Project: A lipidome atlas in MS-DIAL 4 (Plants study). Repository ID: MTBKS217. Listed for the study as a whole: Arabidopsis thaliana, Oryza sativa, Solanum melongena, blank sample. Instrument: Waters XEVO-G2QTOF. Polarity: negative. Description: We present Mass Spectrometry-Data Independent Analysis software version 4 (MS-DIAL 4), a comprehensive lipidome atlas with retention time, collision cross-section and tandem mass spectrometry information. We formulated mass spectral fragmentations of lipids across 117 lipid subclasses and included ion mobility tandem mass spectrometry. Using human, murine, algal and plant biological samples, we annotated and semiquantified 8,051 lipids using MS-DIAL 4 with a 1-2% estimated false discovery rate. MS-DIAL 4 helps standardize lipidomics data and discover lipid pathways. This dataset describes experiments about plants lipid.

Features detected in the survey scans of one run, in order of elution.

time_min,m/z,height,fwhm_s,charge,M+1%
10.77,137.034,2.9e2,4,-,-
10.77,188.885,2.5e2,2,-,-
10.77,124.051,5.2e2,6,-,-
10.77,243.953,3.2e2,3,-,-
10.77,693.450,4.6e2,4,-,-
10.77,187.943,4.2e2,6,-,-
10.77,125.035,2.9e2,5,-,-
10.78,758.482,4.8e2,1,-,-
10.79,939.525,3.0e2,4,-,-
10.79,130.994,2.8e2,2,-,-
10.79,257.821,4.2e2,4,-,-
10.79,120.053,2.9e2,2,-,-
10.80,937.541,5.4e2,3,-,-
10.80,162.893,2.9e2,1,-,-
10.80,137.038,2.4e2,3,-,-
10.80,197.809,3.5e2,4,-,-
10.80,159.979,6.6e2,3,-,-
10.80,696.471,4.4e2,2,-,-
10.81,101.932,4.6e2,2,-,-
10.81,231.929,4.1e2,1,-,-
10.81,219.842,2.6e2,3,-,-
10.83,146.967,5.2e2,3,-,-
10.83,125.038,3.2e2,3,-,-
10.83,113.000,2.7e2,5,-,-
10.83,144.882,5.2e2,9,-,-
10.83,195.812,4.4e2,4,-,-
10.83,120.057,2.6e2,2,-,-
10.83,136.053,3.7e2,3,-,-
10.83,201.958,2.8e2,2,-,-
10.83,693.459,2.7e2,2,-,-
10.84,134.035,3.5e2,4,-,-
10.84,144.925,2.5e2,3,-,-
10.84,697.488,4.7e2,3,-,-
10.84,377.277,2.4e2,3,-,-
10.85,102.932,2.8e2,2,-,-
10.85,142.882,5.5e2,1,-,-
10.85,138.065,3.6e2,1,-,-
10.85,245.950,2.8e2,8,-,-
10.86,101.936,4.0e2,4,-,-
10.86,120.053,2.9e2,3,-,-
